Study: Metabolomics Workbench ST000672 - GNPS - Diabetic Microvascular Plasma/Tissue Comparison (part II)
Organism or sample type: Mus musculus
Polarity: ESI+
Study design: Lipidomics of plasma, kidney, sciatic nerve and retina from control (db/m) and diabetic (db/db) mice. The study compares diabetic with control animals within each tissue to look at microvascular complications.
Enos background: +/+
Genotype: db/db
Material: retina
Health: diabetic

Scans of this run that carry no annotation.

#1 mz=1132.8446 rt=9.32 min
Major [> 20 %]: 1074.787 / 1132.839. Minor [≤ 20 %]: 184.074.

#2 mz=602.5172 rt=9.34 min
Major [> 20 %]: 88.113 / 602.517. Minor [≤ 20 %]: 212.117 / 385.319 / 417.265 / 525.228 / 525.898 / 555.255 / 567.472 / 572.821.

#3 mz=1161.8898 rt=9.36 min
Major [> 20 %]: 1074.784. Minor [≤ 20 %]: 1161.880.

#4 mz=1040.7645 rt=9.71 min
Major [> 20 %]: 1040.760. Minor [≤ 20 %]: 385.271 / 695.501 / 857.637 / 981.630 / 987.752 / 1005.766 / 1022.878 / 1023.739.

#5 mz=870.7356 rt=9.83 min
Major [> 20 %]: 870.735. Minor [≤ 20 %]: 397.330 / 425.325 / 441.320 / 523.471 / 551.501 / 573.488 / 599.502 / 785.584 / 853.723.

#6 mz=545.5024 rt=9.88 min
Major [> 20 %]: 545.505. Minor [≤ 20 %]: 123.115 / 132.134 / 154.119 / 365.146 / 367.191 / 414.276 / 425.219 / 472.423 / 508.936.

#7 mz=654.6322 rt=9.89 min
Major [> 20 %]: 367.357 / 381.369 / 395.388 / 535.541 / 654.637. Minor [≤ 20 %]: 125.129 / 325.219 / 409.408 / 535.580 / 637.621.

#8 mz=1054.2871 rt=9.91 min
Major [> 20 %]: 1054.295. Minor [≤ 20 %]: 184.070 / 221.084 / 281.051 / 341.017 / 355.068 / 429.093 / 503.110 / 623.500 / 1037.253.

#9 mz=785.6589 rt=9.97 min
Major [> 20 %]: 785.654. Minor [≤ 20 %]: 184.069 / 511.453 / 531.449 / 580.540 / 601.523 / 602.511 / 712.680 / 726.509 / 783.083.

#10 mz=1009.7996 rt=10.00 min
Major [> 20 %]: 1009.793. Minor [≤ 20 %]: 59.062 / 546.518 / 820.727 / 878.577 / 949.558 / 949.699 / 949.739 / 951.697 / 951.727.

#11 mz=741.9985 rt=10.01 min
Major [> 20 %]: 577.851 / 742.007. Minor [≤ 20 %]: 547.010 / 576.844 / 659.930 / 668.630 / 706.681.

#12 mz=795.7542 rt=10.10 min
Major [> 20 %]: 521.456 / 522.459 / 523.470 / 524.473 / 549.488 / 550.487 / 552.507. Minor [≤ 20 %]: 495.434 / 536.474 / 551.500.

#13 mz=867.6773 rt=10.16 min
Major [> 20 %]: 867.682. Minor [≤ 20 %]: 184.074 / 723.489 / 782.560 / 785.575 / 794.742 / 807.465 / 809.617 / 833.605 / 849.575.

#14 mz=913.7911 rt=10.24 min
Major [> 20 %]: 913.786. Minor [≤ 20 %]: 59.063 / 608.856 / 609.865 / 610.870 / 611.877 / 612.885 / 828.556 / 828.705 / 901.723.

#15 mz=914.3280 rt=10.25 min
Major [> 20 %]: 609.864 / 914.325. Minor [≤ 20 %]: 607.854 / 608.857 / 610.873 / 611.880 / 612.885 / 613.888 / 614.898.

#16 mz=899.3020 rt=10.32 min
Major [> 20 %]: 551.498 / 577.519 / 578.519 / 599.499 / 625.514 / 881.751 / 899.302. Minor [≤ 20 %]: 594.840 / 626.517 / 882.754.

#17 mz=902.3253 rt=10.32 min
Major [> 20 %]: 597.861 / 613.889 / 902.320. Minor [≤ 20 %]: 596.857 / 598.868 / 601.514 / 602.518 / 604.539 / 614.897 / 884.769.

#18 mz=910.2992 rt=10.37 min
Major [> 20 %]: 606.844 / 910.298. Minor [≤ 20 %]: 604.832 / 605.839 / 607.852 / 608.860 / 609.866 / 610.871 / 611.881 / 612.883.

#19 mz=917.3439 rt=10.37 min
Major [> 20 %]: 612.883 / 613.889 / 917.341. Minor [≤ 20 %]: 611.878 / 614.894 / 914.415.

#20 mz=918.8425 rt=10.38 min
Major [> 20 %]: 613.889 / 614.895. Minor [≤ 20 %]: 612.884.

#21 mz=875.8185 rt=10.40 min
Major [> 20 %]: 575.503 / 576.506 / 577.518 / 578.521 / 601.517 / 602.521 / 858.761. Minor [≤ 20 %]: 552.506 / 603.534 / 604.536.

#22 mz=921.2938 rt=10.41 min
Major [> 20 %]: 921.298. Minor [≤ 20 %]: 611.879 / 612.880 / 613.891 / 614.893 / 615.896 / 616.900 / 632.852 / 633.859 / 918.358.

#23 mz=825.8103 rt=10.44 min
Major [> 20 %]: 551.501 / 552.505. Minor [≤ 20 %]: 524.481 / 537.482 / 538.488 / 565.521 / 566.521 / 580.545 / 752.724.

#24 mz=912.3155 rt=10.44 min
Major [> 20 %]: 607.852 / 608.859 / 609.865 / 912.312. Minor [≤ 20 %]: 606.850 / 610.871 / 611.879 / 612.885 / 613.889.

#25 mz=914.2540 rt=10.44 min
Major [> 20 %]: 609.865 / 610.872 / 611.878 / 612.883. Minor [≤ 20 %]: 608.856 / 613.891.

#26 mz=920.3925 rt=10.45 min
Major [> 20 %]: 613.890 / 614.893 / 615.896. Minor [≤ 20 %]: 616.899.

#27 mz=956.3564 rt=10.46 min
Major [> 20 %]: 956.357. Minor [≤ 20 %]: 59.062 / 611.547 / 631.528 / 671.497 / 939.770 / 953.690.

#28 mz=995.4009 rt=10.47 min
Major [> 20 %]: 995.395. Minor [≤ 20 %]: 88.114 / 100.115 / 102.129 / 545.502 / 546.005 / 546.513 / 929.766 / 937.256 / 978.726.

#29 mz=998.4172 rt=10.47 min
Major [> 20 %]: 998.414. Minor [≤ 20 %]: 100.114 / 612.886 / 793.702 / 828.553 / 855.724 / 929.731 / 929.757 / 930.756 / 939.678.

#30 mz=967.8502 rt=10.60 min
Major [> 20 %]: 882.754. Minor [≤ 20 %]: 907.773 / 909.782.

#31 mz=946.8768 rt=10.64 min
Major [> 20 %]: 946.874. Minor [≤ 20 %]: 88.113 / 184.073 / 610.874 / 611.880 / 612.882 / 641.909 / 642.924 / 643.934 / 644.934.

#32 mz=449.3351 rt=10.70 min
Major [> 20 %]: 59.063 / 449.341. Minor [≤ 20 %]: 102.127.

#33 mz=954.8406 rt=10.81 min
Major [> 20 %]: 872.771 / 954.836. Minor [≤ 20 %]: 633.578 / 653.545 / 871.762 / 937.812.

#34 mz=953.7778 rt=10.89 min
Major [> 20 %]: 871.770 / 953.769.

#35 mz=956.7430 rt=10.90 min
Major [> 20 %]: 871.768 / 956.748. Minor [≤ 20 %]: 874.782.

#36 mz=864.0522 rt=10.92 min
Major [> 20 %]: 563.537 / 564.542 / 578.521 / 589.554 / 590.556. Minor [≤ 20 %]: 566.552 / 577.518 / 591.559 / 846.795.

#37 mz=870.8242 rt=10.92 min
Major [> 20 %]: 582.542 / 870.835. Minor [≤ 20 %]: 579.533 / 580.538 / 581.539 / 583.544 / 785.566.

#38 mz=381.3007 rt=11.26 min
Major [> 20 %]: 381.297. Minor [≤ 20 %]: 88.116 / 102.130 / 103.132 / 260.955 / 280.097 / 298.140 / 320.946 / 339.206 / 362.993.

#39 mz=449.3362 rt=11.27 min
Major [> 20 %]: 59.063 / 449.338. Minor [≤ 20 %]: 102.128.

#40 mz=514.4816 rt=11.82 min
Major [> 20 %]: 88.113 / 413.266 / 514.481. Minor [≤ 20 %]: 102.129 / 497.313 / 497.331 / 497.376 / 497.460.

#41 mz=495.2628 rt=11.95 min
Major [> 20 %]: 413.265 / 495.268. Minor [≤ 20 %]: 102.129 / 103.132 / 301.140.

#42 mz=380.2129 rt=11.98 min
Major [> 20 %]: 102.129 / 279.093 / 380.218. Minor [≤ 20 %]: 88.113 / 195.122 / 201.047 / 259.942 / 297.165 / 319.879 / 363.310.

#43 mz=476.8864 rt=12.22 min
Major [> 20 %]: 88.112 / 263.025 / 372.900 / 391.967 / 398.831 / 416.851 / 416.980 / 433.022. Minor [≤ 20 %]: 133.084 / 398.959.

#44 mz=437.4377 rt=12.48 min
Major [> 20 %]: 88.113. Minor [≤ 20 %]: 102.129 / 149.023 / 150.027 / 256.965 / 350.218 / 350.341 / 377.198 / 377.248 / 392.289.

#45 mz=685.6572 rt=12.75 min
Major [> 20 %]: 685.658. Minor [≤ 20 %]: 123.117 / 439.380 / 440.380 / 467.416 / 468.411 / 649.115 / 668.442 / 668.475 / 683.476.

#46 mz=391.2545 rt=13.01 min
Major [> 20 %]: 149.023. Minor [≤ 20 %]: 167.034 / 279.159.

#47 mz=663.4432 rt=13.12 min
Major [> 20 %]: 495.265 / 551.329 / 607.390 / 663.452. Minor [≤ 20 %]: 88.114 / 102.129 / 383.143 / 439.203 / 562.401 / 576.419.

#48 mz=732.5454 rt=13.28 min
Major [> 20 %]: 732.549. Minor [≤ 20 %]: 88.113 / 133.085 / 177.112 / 184.073 / 547.335 / 672.790 / 714.755 / 715.525 / 715.544.

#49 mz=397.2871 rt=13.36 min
Major [> 20 %]: 88.113 / 102.129 / 155.032 / 173.041 / 276.947 / 285.167 / 310.183 / 336.969 / 337.098 / 339.156.

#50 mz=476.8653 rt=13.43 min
Major [> 20 %]: 88.113 / 263.012 / 356.938 / 356.948 / 372.948 / 391.965 / 416.907 / 416.957 / 416.974 / 432.973.

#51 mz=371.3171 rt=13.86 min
Major [> 20 %]: 59.063 / 88.114 / 102.128 / 111.046 / 129.055 / 259.193 / 266.995 / 268.263 / 284.165. Minor [≤ 20 %]: 354.225.

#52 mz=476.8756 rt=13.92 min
Major [> 20 %]: 88.113 / 263.014 / 296.833 / 347.998 / 356.921 / 391.974 / 398.920 / 416.874 / 416.909 / 416.982.

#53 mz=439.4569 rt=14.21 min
Major [> 20 %]: 88.113 / 352.358 / 439.460. Minor [≤ 20 %]: 102.129 / 335.191 / 338.214 / 352.199 / 357.146 / 379.223 / 421.242.

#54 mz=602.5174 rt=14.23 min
Major [> 20 %]: 88.114 / 602.510. Minor [≤ 20 %]: 212.116 / 507.146 / 525.221 / 542.184 / 555.266 / 567.316 / 584.227 / 585.435.

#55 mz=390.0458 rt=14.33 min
Major [> 20 %]: 88.114 / 102.128 / 294.911 / 329.864 / 346.013 / 349.058 / 355.280 / 373.308. Minor [≤ 20 %]: 276.898 / 330.129.

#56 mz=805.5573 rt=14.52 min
Major [> 20 %]: 413.265 / 414.269 / 415.272 / 805.547. Minor [≤ 20 %]: 690.646 / 743.450 / 745.500.

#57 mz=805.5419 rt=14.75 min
Major [> 20 %]: 413.265 / 414.268 / 415.272 / 805.545. Minor [≤ 20 %]: 651.531 / 690.644 / 743.453 / 745.501.

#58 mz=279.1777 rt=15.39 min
Major [> 20 %]: 98.976 / 149.023 / 158.996 / 159.033 / 201.046 / 219.053. Minor [≤ 20 %]: 88.113 / 205.086 / 219.090.

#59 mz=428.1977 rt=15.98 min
Major [> 20 %]: 88.113 / 102.129 / 271.154 / 428.198. Minor [≤ 20 %]: 116.144 / 185.116 / 299.148 / 324.026 / 343.128 / 367.952.

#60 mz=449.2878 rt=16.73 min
Major [> 20 %]: 59.063 / 449.289. Minor [≤ 20 %]: 102.129.

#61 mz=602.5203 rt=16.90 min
Major [> 20 %]: 88.113 / 602.516. Minor [≤ 20 %]: 212.117 / 384.322 / 413.274 / 415.264 / 416.259 / 417.260 / 525.218 / 537.253.

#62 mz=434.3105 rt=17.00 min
Major [> 20 %]: 88.113 / 434.310. Minor [≤ 20 %]: 102.129 / 296.915 / 351.209 / 356.934 / 373.962 / 374.000 / 399.327 / 417.338.

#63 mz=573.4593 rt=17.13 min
Major [> 20 %]: 573.466. Minor [≤ 20 %]: 59.063 / 355.278 / 356.283 / 383.319 / 413.266 / 453.185 / 513.105 / 513.166 / 513.198.

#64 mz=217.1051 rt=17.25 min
Major [> 20 %]: 98.976 / 217.104. Minor [≤ 20 %]: 54.989 / 116.143 / 135.003 / 155.070 / 157.018 / 158.012 / 175.984 / 180.980.

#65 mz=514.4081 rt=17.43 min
Major [> 20 %]: 88.113 / 413.264 / 514.412. Minor [≤ 20 %]: 102.129 / 116.145 / 329.197 / 454.146.

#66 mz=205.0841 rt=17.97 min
Major [> 20 %]: 84.997 / 103.006 / 118.087 / 145.053. Minor [≤ 20 %]: 127.956 / 145.017 / 169.966 / 170.967 / 186.995 / 205.082.

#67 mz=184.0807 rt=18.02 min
Major [> 20 %]: 82.999 / 101.009 / 124.025 / 143.054. Minor [≤ 20 %]: 84.047 / 84.088 / 124.073 / 125.108 / 161.066 / 184.083.

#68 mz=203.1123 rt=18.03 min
Major [> 20 %]: 83.000 / 101.009 / 143.055 / 203.114. Minor [≤ 20 %]: 88.114 / 101.950 / 101.970 / 125.025 / 143.019 / 161.064.

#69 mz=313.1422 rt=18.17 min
Major [> 20 %]: 91.056 / 149.023 / 205.083 / 313.143. Minor [≤ 20 %]: 65.042 / 88.113 / 121.031 / 239.062 / 295.204 / 296.224.

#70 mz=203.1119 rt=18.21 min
Major [> 20 %]: 82.999 / 101.009 / 143.055 / 203.111. Minor [≤ 20 %]: 101.950 / 102.093 / 143.019 / 161.064 / 161.095 / 186.110.

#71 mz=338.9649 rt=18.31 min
Major [> 20 %]: 98.976 / 158.996 / 219.018 / 256.963 / 338.967. Minor [≤ 20 %]: 174.936 / 180.978 / 219.054 / 279.038 / 279.054.

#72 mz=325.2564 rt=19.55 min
Major [> 20 %]: 88.113 / 208.169. Minor [≤ 20 %]: 180.175 / 181.059 / 224.111 / 238.154 / 242.184 / 266.183 / 283.173 / 308.256.
